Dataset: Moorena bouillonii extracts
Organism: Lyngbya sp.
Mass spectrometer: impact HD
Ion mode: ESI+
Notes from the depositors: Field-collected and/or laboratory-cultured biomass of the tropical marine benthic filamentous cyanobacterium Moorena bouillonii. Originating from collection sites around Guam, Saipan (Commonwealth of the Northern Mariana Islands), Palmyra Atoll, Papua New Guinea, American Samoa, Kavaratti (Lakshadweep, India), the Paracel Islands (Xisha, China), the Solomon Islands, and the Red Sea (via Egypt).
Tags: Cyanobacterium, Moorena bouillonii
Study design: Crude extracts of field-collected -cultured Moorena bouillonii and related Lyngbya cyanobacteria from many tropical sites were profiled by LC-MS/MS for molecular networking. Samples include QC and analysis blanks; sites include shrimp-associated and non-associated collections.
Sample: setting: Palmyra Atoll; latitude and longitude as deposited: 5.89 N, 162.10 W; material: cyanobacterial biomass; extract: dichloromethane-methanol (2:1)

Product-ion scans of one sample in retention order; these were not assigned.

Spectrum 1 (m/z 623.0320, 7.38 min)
{269.925  5 | 289.931  8 | 290.917  5 | 291.928  5 | 331.946  13 | 351.952  9 | 373.956  4 | 393.965  23 | 413.971  15 | 415.966  14 | 455.983  20 | 457.978  7 | 475.991  22 | 477.987  34 | 540.005  99 | 541.007  12 | 558.016  33 | 623.031  100}

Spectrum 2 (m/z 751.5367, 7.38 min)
{211.191  1 | 279.181  7 | 285.230  2 | 313.265  3 | 335.215  1 | 339.280  2 | 469.274  11 | 470.279  3 | 495.295  3 | 496.295  2 | 523.322  7 | 747.746  1 | 748.451  16 | 748.532  4 | 749.414  4 | 749.458  4 | 749.540  5 | 751.535  100}

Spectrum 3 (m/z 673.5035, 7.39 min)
{123.016  2 | 263.151  2 | 279.144  4 | 279.186  2 | 311.134  2 | 374.258  5 | 390.331  3 | 415.306  3 | 419.238  4 | 597.467  3 | 613.546  3 | 629.379  4 | 670.508  6 | 670.582  4 | 671.400  3 | 671.513  10 | 671.599  5 | 673.503  100}

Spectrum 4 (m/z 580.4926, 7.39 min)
{81.039  10 | 95.057  13 | 105.042  10 | 109.073  10 | 119.059  12 | 121.077  8 | 123.091  13 | 133.078  12 | 143.062  8 | 145.078  9 | 147.093  13 | 159.095  13 | 171.097  11 | 173.113  10 | 187.128  8 | 279.181  100 | 307.253  16 | 366.307  10}

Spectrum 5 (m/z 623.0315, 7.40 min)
{269.924  4 | 289.930  6 | 309.941  4 | 331.945  10 | 351.951  7 | 373.958  4 | 393.964  17 | 395.961  4 | 413.971  10 | 415.965  9 | 455.984  16 | 457.979  5 | 475.990  17 | 477.986  33 | 540.004  77 | 541.007  10 | 558.015  27 | 623.031  100}

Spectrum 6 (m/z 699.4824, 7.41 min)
{237.066  1 | 263.145  1 | 311.286  4 | 355.057  1 | 527.408  4 | 528.408  1 | 613.446  30 | 614.444  10 | 615.454  2 | 696.358  5 | 696.519  10 | 696.638  1 | 696.737  3 | 697.362  3 | 697.520  6 | 697.575  14 | 697.746  3 | 699.482  100}

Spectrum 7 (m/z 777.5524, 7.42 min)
{101.041  1 | 121.075  1 | 299.051  1 | 313.267  2 | 355.058  3 | 497.305  13 | 498.313  4 | 521.307  7 | 522.310  2 | 523.317  1 | 773.778  2 | 774.547  2 | 774.621  1 | 774.764  1 | 775.485  2 | 775.545  2 | 775.774  1 | 777.551  100}

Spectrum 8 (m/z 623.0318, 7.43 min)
{269.925  5 | 289.932  6 | 290.917  5 | 291.928  5 | 331.945  12 | 351.952  7 | 373.959  5 | 393.964  20 | 413.969  16 | 415.968  14 | 455.983  19 | 457.979  6 | 475.990  19 | 477.985  36 | 540.005  93 | 541.009  12 | 558.016  30 | 623.032  100}

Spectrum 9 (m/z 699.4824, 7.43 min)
{122.072  1 | 197.061  1 | 311.287  3 | 312.290  1 | 390.331  1 | 466.403  1 | 527.405  4 | 528.407  1 | 613.442  26 | 614.447  11 | 615.450  2 | 696.359  2 | 696.523  6 | 696.736  2 | 697.357  1 | 697.574  12 | 697.750  1 | 699.482  100}

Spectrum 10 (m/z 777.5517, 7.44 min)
{137.033  1 | 284.993  1 | 286.998  1 | 313.263  1 | 314.263  1 | 355.061  2 | 475.334  1 | 497.304  15 | 498.307  4 | 499.305  1 | 521.308  6 | 522.311  2 | 611.471  1 | 773.759  1 | 774.571  1 | 774.783  1 | 775.550  2 | 777.551  100}

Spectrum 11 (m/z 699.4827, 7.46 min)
{164.051  1 | 195.043  1 | 237.062  1 | 311.285  4 | 355.065  1 | 359.017  1 | 527.408  4 | 528.410  1 | 613.444  28 | 614.448  12 | 615.460  1 | 696.356  2 | 696.521  3 | 696.646  1 | 696.744  2 | 697.574  13 | 697.745  2 | 699.482  100}

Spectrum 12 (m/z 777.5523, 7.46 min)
{91.008  1 | 195.085  1 | 313.264  2 | 314.266  1 | 355.061  1 | 495.293  1 | 497.304  15 | 498.314  5 | 499.314  1 | 521.307  10 | 522.311  2 | 611.469  1 | 773.777  1 | 774.544  1 | 774.746  2 | 775.554  3 | 775.779  1 | 777.551  100}

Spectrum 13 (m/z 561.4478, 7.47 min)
{105.042  2 | 109.074  2 | 123.090  2 | 151.090  2 | 217.140  2 | 279.181  47 | 280.184  9 | 287.126  2 | 305.198  6 | 435.256  2 | 501.420  3 | 502.435  2 | 535.296  3 | 558.438  2 | 558.510  3 | 559.433  11 | 559.516  2 | 561.447  100}

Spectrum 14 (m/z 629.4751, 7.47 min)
{116.044  4 | 221.138  2 | 223.049  3 | 237.100  2 | 299.056  2 | 325.204  4 | 327.223  4 | 345.231  3 | 346.231  2 | 355.062  5 | 356.065  2 | 357.058  2 | 373.228  26 | 374.259  22 | 375.264  4 | 626.494  5 | 627.496  7 | 629.474  100}

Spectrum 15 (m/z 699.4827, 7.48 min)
{235.113  1 | 237.068  1 | 263.149  1 | 311.284  3 | 312.287  1 | 527.405  5 | 528.407  2 | 613.446  32 | 614.449  12 | 615.449  2 | 696.370  1 | 696.483  2 | 696.533  3 | 696.740  3 | 697.369  1 | 697.507  4 | 697.577  12 | 699.482  100}

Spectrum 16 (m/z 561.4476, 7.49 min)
{119.059  1 | 123.089  1 | 147.093  1 | 151.090  1 | 189.143  1 | 217.144  1 | 279.181  45 | 280.186  7 | 287.130  2 | 305.198  3 | 501.421  1 | 535.278  2 | 558.453  2 | 558.521  2 | 559.388  3 | 559.435  6 | 559.517  1 | 561.447  100}

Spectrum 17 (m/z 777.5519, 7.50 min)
{203.036  1 | 280.183  1 | 299.050  1 | 313.263  2 | 337.266  1 | 355.064  2 | 376.286  1 | 475.335  1 | 497.305  16 | 498.309  3 | 521.307  7 | 522.309  2 | 611.469  2 | 774.552  1 | 774.633  1 | 774.759  1 | 775.566  3 | 777.552  100}

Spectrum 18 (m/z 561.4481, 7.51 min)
{105.042  1 | 121.075  1 | 123.015  1 | 123.092  1 | 279.182  47 | 280.185  9 | 305.198  2 | 535.307  1 | 558.459  1 | 558.516  2 | 559.130  1 | 559.380  1 | 559.433  4 | 561.448  100}

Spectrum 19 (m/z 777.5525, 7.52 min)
{122.071  1 | 355.057  3 | 359.021  2 | 497.307  15 | 498.306  3 | 499.312  2 | 521.308  8 | 522.312  3 | 611.460  5 | 612.476  2 | 613.477  1 | 773.777  2 | 774.632  1 | 774.753  2 | 775.482  3 | 775.568  5 | 775.737  1 | 777.552  100}

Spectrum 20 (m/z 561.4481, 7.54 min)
{279.181  55 | 280.184  10 | 305.198  1 | 535.292  2 | 558.454  2 | 558.523  2 | 559.432  3 | 559.461  3 | 561.448  100}

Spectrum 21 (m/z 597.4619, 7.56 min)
{105.043  3 | 109.073  2 | 123.091  2 | 133.076  4 | 145.078  2 | 147.096  3 | 161.111  3 | 165.104  2 | 203.159  2 | 235.154  8 | 321.158  53 | 322.159  6 | 341.199  4 | 343.215  4 | 594.282  3 | 594.499  4 | 595.477  4 | 597.462  100}

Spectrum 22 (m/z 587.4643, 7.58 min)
{109.075  1 | 119.058  1 | 121.075  2 | 123.016  1 | 189.144  1 | 279.181  44 | 280.185  7 | 307.140  1 | 327.217  1 | 331.219  2 | 331.254  1 | 332.218  1 | 527.440  3 | 528.442  2 | 558.013  2 | 584.501  1 | 585.450  6 | 587.465  100}

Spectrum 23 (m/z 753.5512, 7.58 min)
{135.092  1 | 237.094  1 | 281.176  1 | 353.262  1 | 423.269  1 | 435.266  1 | 497.301  1 | 587.462  2 | 637.477  1 | 687.504  2 | 688.498  1 | 691.532  1 | 750.551  2 | 751.530  4 | 751.625  1 | 751.858  1 | 753.551  100}

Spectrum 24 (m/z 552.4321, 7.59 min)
{105.041  59 | 107.057  49 | 119.059  97 | 121.075  60 | 133.078  62 | 145.078  66 | 147.094  72 | 157.079  85 | 159.095  65 | 161.111  48 | 171.097  94 | 175.128  49 | 177.144  49 | 185.113  55 | 197.114  61 | 209.115  63 | 460.364  53 | 550.626  100}

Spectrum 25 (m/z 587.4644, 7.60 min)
{279.181  50 | 280.184  9 | 281.188  1 | 331.247  1 | 527.438  2 | 528.447  1 | 558.016  1 | 584.490  1 | 585.448  4 | 587.464  100}

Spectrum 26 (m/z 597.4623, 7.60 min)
{249.135  3 | 321.158  100 | 322.162  12 | 341.200  3 | 343.218  4 | 594.277  2 | 594.449  2 | 594.482  3 | 595.487  3 | 597.462  52}

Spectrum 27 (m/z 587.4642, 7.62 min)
{279.181  65 | 280.186  10 | 331.250  3 | 527.440  2 | 585.450  3 | 587.464  100}

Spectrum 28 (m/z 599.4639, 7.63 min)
{321.157  100 | 322.162  18 | 323.162  3 | 341.201  2 | 343.214  4 | 345.230  2 | 597.459  7 | 599.464  20}

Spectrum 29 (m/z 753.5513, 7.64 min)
{125.048  1 | 179.084  1 | 197.061  1 | 279.178  2 | 309.271  1 | 423.266  1 | 435.262  1 | 478.389  1 | 587.466  1 | 750.563  2 | 751.534  6 | 753.551  100}

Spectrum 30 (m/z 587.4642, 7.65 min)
{279.181  71 | 280.185  10 | 331.250  2 | 585.452  2 | 587.464  100}
